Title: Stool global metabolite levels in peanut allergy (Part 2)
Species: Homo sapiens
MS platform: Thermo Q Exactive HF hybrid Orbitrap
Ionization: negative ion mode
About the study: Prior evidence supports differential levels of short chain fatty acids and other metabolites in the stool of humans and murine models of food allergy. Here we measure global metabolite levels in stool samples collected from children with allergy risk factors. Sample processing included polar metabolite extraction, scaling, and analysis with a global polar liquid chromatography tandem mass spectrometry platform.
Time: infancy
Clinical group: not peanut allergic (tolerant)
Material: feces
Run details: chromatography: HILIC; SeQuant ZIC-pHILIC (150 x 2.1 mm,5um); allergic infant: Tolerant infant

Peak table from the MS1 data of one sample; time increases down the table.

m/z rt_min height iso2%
327.218 3.36 1.1e6 -
245.565 3.36 6.1e5 -
449.327 3.36 5.0e5 -
211.134 3.36 4.5e5 -
391.286 3.38 1.3e8 3
200.129 3.38 5.4e6 -
783.576 3.38 1.0e6 16
246.075 3.38 9.4e5 -
129.091 3.38 5.4e5 -
233.147 3.38 4.3e5 -
295.156 3.41 1.3e7 -
391.427 3.41 9.2e5 -
164.977 3.41 8.0e5 -
437.290 3.41 7.9e5 -
391.141 3.41 5.3e5 -
239.129 3.41 4.7e5 -
246.155 3.41 4.2e5 -
93.034 3.41 4.0e5 -
234.174 3.41 3.6e5 -
234.110 3.44 4.5e7 -
199.076 3.44 1.4e7 -
243.171 3.44 9.4e6 -
199.070 3.44 9.2e6 -
294.148 3.44 6.3e6 -
399.148 3.44 2.5e6 -
589.303 3.44 2.4e6 -
469.226 3.44 1.8e6 -
591.319 3.44 1.8e6 -
235.108 3.44 1.3e6 -
391.146 3.44 8.6e5 -
87.044 3.44 8.2e5 -
171.102 3.44 7.1e5 -
448.180 3.44 6.8e5 -
391.422 3.44 6.0e5 -
221.101 3.44 4.9e5 -
93.033 3.44 3.7e5 -
194.988 3.44 3.4e5 -
235.117 3.47 3.3e7 -
218.085 3.47 6.8e6 -
471.242 3.47 1.4e6 -
236.115 3.47 9.9e5 -
220.098 3.47 8.1e5 -
207.066 3.47 7.7e5 -
214.610 3.47 5.7e5 -
143.076 3.47 4.5e5 -
163.104 3.47 3.4e5 -
465.322 3.47 2.9e5 -
405.264 3.51 2.0e6 -
192.062 3.51 1.9e6 -
186.113 3.51 1.7e6 -
263.140 3.51 1.2e6 19
261.128 3.51 1.2e6 -
314.209 3.51 5.5e5 -
385.132 3.51 3.3e5 -
214.094 3.51 3.3e5 -
450.195 3.51 2.9e5 -
149.060 3.54 1.5e7 -
182.045 3.54 9.5e6 -
267.160 3.54 1.2e6 -
307.079 3.54 1.0e6 -
164.112 3.54 9.3e5 -
317.150 3.54 6.5e5 -
319.165 3.54 6.1e5 -
136.068 3.54 5.9e5 -
255.160 3.54 5.4e5 -
185.118 3.54 4.9e5 -
208.064 3.54 4.8e5 -
202.128 3.54 3.8e5 -
129.055 3.54 3.7e5 -
430.227 3.54 3.7e5 -
288.139 3.54 3.5e5 -
232.139 3.54 3.4e5 -
183.102 3.54 3.2e5 -
316.166 3.54 3.0e5 -
198.126 3.54 2.9e5 -
253.144 3.54 2.9e5 -
176.112 3.54 2.9e5 -
112.984 3.57 6.5e8 -
407.280 3.57 3.3e7 2
68.995 3.57 1.9e7 -
174.985 3.57 1.6e7 -
226.978 3.57 1.5e7 -
229.155 3.57 1.3e7 1
115.075 3.57 4.0e6 -
227.128 3.57 3.3e6 -
343.212 3.57 1.1e6 -
242.107 3.57 9.4e5 -
330.203 3.57 8.9e5 -
206.081 3.57 8.7e5 -
359.207 3.57 6.8e5 -
300.193 3.57 6.2e5 -
159.066 3.57 5.7e5 -
220.139 3.57 5.5e5 -
309.101 3.57 5.2e5 -
423.274 3.57 5.1e5 -
432.242 3.57 5.1e5 -
243.135 3.57 4.3e5 -
491.285 3.57 4.1e5 -
345.228 3.57 4.1e5 -
241.098 3.57 4.1e5 -
219.131 3.57 3.9e5 -
273.171 3.57 3.8e5 -
241.144 3.57 3.8e5 -
197.118 3.57 3.8e5 -
218.123 3.57 3.8e5 -
185.054 3.57 3.7e5 -
269.176 3.57 3.7e5 -
232.059 3.57 3.6e5 -
453.286 3.57 3.5e5 -
341.196 3.57 3.4e5 -
204.070 3.57 3.3e5 -
206.123 3.57 3.2e5 -
157.086 3.57 3.2e5 -
215.617 3.57 3.1e5 -
207.620 3.57 2.9e5 -
302.145 3.57 2.9e5 -
204.107 3.57 2.9e5 -
327.162 3.57 2.8e5 -
243.114 3.60 1.7e6 -
112.700 3.60 8.5e5 -
113.270 3.60 7.9e5 -
261.124 3.60 7.2e5 -
225.113 3.60 6.7e5 -
69.005 3.60 2.9e5 -
172.097 3.63 1.9e6 -
112.963 3.66 5.9e6 -
146.024 3.66 1.1e6 -
247.112 3.66 3.6e5 -
84.008 3.66 3.4e5 -
113.006 3.69 2.7e6 -
193.086 3.69 9.6e5 -
131.043 3.69 3.3e5 -
250.108 3.72 6.1e5 -
113.007 3.74 3.0e6 -
293.151 3.74 6.0e5 -
131.097 3.76 3.6e5 -
145.050 3.76 2.9e5 -
131.070 3.82 3.1e7 -
165.055 3.82 9.8e6 -
121.029 3.84 2.0e6 -
150.001 3.87 4.0e6 2
131.098 3.87 3.2e5 -
112.963 3.92 4.1e5 -
101.042 3.92 3.1e5 -
150.055 3.95 3.0e7 -
165.978 3.95 7.2e6 5
131.044 3.95 3.1e5 -
253.050 3.95 2.9e5 -
91.021 3.98 3.1e6 -
100.985 3.98 3.4e5 -
101.060 4.02 2.8e7 -
460.000 4.05 5.8e5 -
144.975 4.05 2.8e5 -
101.078 4.07 3.8e5 -
109.029 4.16 8.9e5 -
399.001 4.16 6.4e5 -
194.049 4.16 4.2e5 -
101.041 4.16 3.6e5 -
188.986 4.16 3.4e5 -
397.005 4.20 2.9e6 -
458.003 4.20 6.4e5 -
91.054 4.27 1.8e6 -
395.007 4.29 3.1e6 -
135.044 4.29 2.8e6 -
102.063 4.29 1.5e6 -
101.078 4.35 3.7e5 -
215.140 4.39 1.4e6 -
138.019 4.39 6.9e5 -
190.054 4.49 2.1e6 -
275.093 4.49 7.4e5 -
121.029 4.49 6.4e5 -
227.140 4.51 2.0e6 -
158.082 4.51 1.2e6 -
84.008 4.51 4.0e5 -
149.027 4.55 1.3e6 -
113.035 4.55 3.2e5 -
114.935 4.64 6.1e5 -
241.083 4.70 3.9e5 -
100.985 4.73 5.1e5 -
118.058 4.73 4.5e5 7
94.980 4.75 1.6e6 -
149.046 4.75 1.3e6 -
188.071 4.77 6.4e5 -
87.029 4.81 5.7e5 -
117.055 4.83 1.3e7 -
87.059 4.85 9.6e5 -
201.124 4.88 2.6e6 -
230.012 4.88 1.3e6 3
195.066 4.90 1.0e6 -
113.035 4.90 3.4e5 -
188.092 4.90 3.4e5 -
125.035 4.92 4.8e6 -
151.050 4.95 7.4e5 -
119.016 4.95 3.4e5 -
164.035 4.97 5.6e6 -
166.050 4.99 7.4e6 -
87.029 5.04 6.4e6 -
87.059 5.04 5.1e6 -
87.029 5.06 7.6e6 -
113.035 5.06 2.6e6 -
167.054 5.06 3.1e5 -
87.058 5.08 5.6e6 -
176.038 5.08 6.2e5 -
119.016 5.08 4.2e5 -
94.979 5.10 7.7e5 -
144.066 5.10 7.0e5 -
213.124 5.10 5.0e5 -
101.060 5.10 4.2e5 -
302.172 5.10 3.1e5 -
87.029 5.12 6.7e6 -
100.984 5.12 2.8e5 -
87.058 5.15 9.6e6 -
299.103 5.17 6.5e5 -
243.616 5.17 3.1e5 -
87.029 5.19 1.1e7 -
121.065 5.19 4.3e5 -
86.852 5.24 9.9e5 -
87.237 5.24 9.1e5 -
87.054 5.24 7.0e5 -
87.015 5.26 7.7e5 -
175.097 5.28 4.8e5 -
87.061 5.28 3.3e5 -
121.065 5.30 4.5e5 -
279.135 5.30 3.3e5 -
87.044 5.32 7.8e8 -
165.016 5.32 5.8e5 -
87.059 5.36 1.1e7 -
253.108 5.36 9.0e5 -
121.065 5.36 6.5e5 -
175.097 5.36 5.1e5 -
232.138 5.36 3.1e5 -
165.055 5.38 5.8e7 -
184.061 5.38 4.4e5 -
119.049 5.38 3.8e5 -
345.228 5.38 3.4e5 -
87.030 5.41 8.0e6 -
87.059 5.41 7.1e6 -
165.094 5.41 5.0e5 -
164.035 5.41 2.9e5 -
178.046 5.43 4.4e5 -
147.066 5.43 4.1e5 -
113.035 5.48 4.1e5 -
172.110 5.48 3.0e5 -
122.024 5.50 1.0e7 -
231.135 5.50 2.7e6 -
246.007 5.50 1.3e6 -
190.050 5.50 6.4e5 -
87.030 5.55 1.8e6 -
101.060 5.55 3.6e5 -
174.076 5.57 3.8e5 -
87.059 5.59 1.3e6 -
87.030 5.59 1.1e6 -
87.029 5.62 1.1e6 -
204.066 5.64 1.9e6 -
166.017 5.66 3.2e6 1
173.045 5.66 2.9e5 -
277.119 5.72 5.3e5 -
147.066 5.74 2.8e5 -
164.986 5.78 4.6e5 -
111.019 5.81 2.6e7 -
87.030 5.81 4.4e5 -
219.080 5.81 3.1e5 -
195.052 5.83 3.1e6 1
243.115 5.85 1.9e6 -
158.045 5.85 3.0e5 -
153.019 5.87 6.4e6 -
187.108 5.87 3.0e6 1
254.070 5.87 3.4e5 -
103.057 5.87 3.0e5 -
103.039 5.94 2.7e7 -
165.041 5.94 3.1e6 -
262.129 6.00 5.4e5 -
217.119 6.07 4.3e6 1
293.124 6.07 4.4e5 -
87.008 6.07 4.1e5 -
199.061 6.10 4.9e5 -
100.985 6.10 4.8e5 -
258.146 6.16 6.9e5 -
73.017 6.16 6.1e5 -
185.067 6.18 3.9e6 -
161.045 6.18 1.1e6 -
179.038 6.18 1.1e6 -
270.044 6.18 9.7e5 -
133.050 6.27 3.6e5 -
73.017 6.29 1.1e6 -
165.030 6.29 4.9e5 -
73.040 6.31 1.2e6 -
73.028 6.35 7.9e7 -
218.103 6.35 1.2e7 -
205.071 6.35 4.1e5 -
188.056 6.35 3.0e5 -
157.086 6.37 3.9e5 -
281.099 6.37 3.6e5 -
73.040 6.39 1.1e6 -
73.040 6.41 9.3e5 -
73.017 6.41 8.5e5 -
134.046 6.46 1.0e6 -
73.040 6.46 7.0e5 -
73.017 6.46 6.1e5 -
165.041 6.49 8.7e5 -
135.030 6.49 6.3e5 -
244.130 6.49 5.1e5 -
133.050 6.53 9.1e5 -
82.953 6.55 4.7e5 -
266.103 6.55 3.4e5 -
130.050 6.58 1.0e6 -
190.017 6.58 2.9e5 -
181.050 6.63 1.2e7 -
166.017 6.63 8.6e5 -
169.061 6.66 1.2e6 -
164.057 6.66 8.4e5 -
175.024 6.66 3.1e5 -
279.072 6.73 4.4e5 -
185.045 6.76 4.7e5 4
413.130 6.78 1.8e6 -
111.019 6.84 4.0e6 -
103.039 6.86 2.3e6 -
243.062 6.86 1.9e6 -
173.093 6.86 1.2e6 -
194.996 6.91 8.8e5 -
289.141 6.96 1.2e6 -
166.054 6.96 2.9e5 -
112.985 6.99 3.4e6 -
306.058 6.99 6.1e5 5
89.008 6.99 4.0e5 -
174.098 7.01 6.9e5 -
89.038 7.01 6.0e5 -
661.183 7.01 3.9e5 10
164.071 7.03 2.6e7 -
160.061 7.03 2.9e6 -
292.140 7.03 1.1e6 -
203.103 7.07 1.4e6 -
248.114 7.07 4.2e5 -
89.038 7.08 1.5e6 -
89.009 7.08 9.0e5 -
89.039 7.13 1.7e6 -
89.038 7.16 2.2e6 -
135.030 7.16 1.3e6 -
225.007 7.18 1.3e6 5
117.055 7.20 4.2e6 -
89.008 7.20 2.5e6 -
189.057 7.20 4.7e5 -
172.061 7.23 5.4e5 -
243.123 7.25 3.8e5 -
89.023 7.27 1.7e8 1
91.039 7.27 1.6e7 -
71.013 7.27 6.0e5 -
187.041 7.29 7.8e5 -
165.022 7.29 4.0e5 -
89.038 7.38 1.6e6 -
89.008 7.38 8.5e5 -
339.093 7.40 4.6e6 2
89.009 7.40 1.1e6 -
180.052 7.50 6.6e5 -
130.059 7.53 3.2e5 -
130.113 7.55 3.8e5 -
146.965 7.59 1.1e6 -
181.036 7.59 7.8e5 -
130.060 7.59 5.4e5 -
193.071 7.62 5.0e5 -
130.086 7.64 4.7e7 -
123.988 7.64 3.8e5 -
201.113 7.66 7.1e5 -
116.034 7.66 6.1e5 -
191.055 7.66 3.5e5 -
269.060 7.69 1.1e6 4
292.104 7.69 7.5e5 -
119.034 7.69 7.2e5 -
355.099 7.69 6.1e5 2
130.113 7.72 3.6e5 -
161.045 7.74 5.6e5 -
128.034 7.77 1.0e7 -
202.047 7.77 4.3e5 -
111.019 7.77 3.9e5 -
91.039 7.80 1.2e6 -
155.009 7.80 9.7e5 -
269.042 7.80 5.5e5 -
139.050 7.82 1.6e7 -
206.045 7.82 4.5e6 1
165.041 7.82 2.5e6 -
103.039 7.82 8.6e5 -
230.114 7.85 3.9e5 -
265.068 7.88 1.2e6 29
202.019 7.88 2.9e5 -
202.072 7.90 3.3e7 -
405.152 7.93 1.2e6 1
152.031 7.98 5.0e6 -
130.060 7.98 4.6e5 -
152.532 7.98 4.6e5 -
163.061 7.98 3.9e5 -
305.070 8.01 6.1e6 2
278.124 8.01 7.4e5 -
187.072 8.01 3.5e5 -
173.093 8.01 2.8e5 -
171.052 8.03 5.6e5 -
130.113 8.03 4.8e5 -
342.086 8.03 3.8e5 -
137.104 8.05 7.9e5 -
139.006 8.07 1.8e7 3
130.113 8.10 4.1e5 -
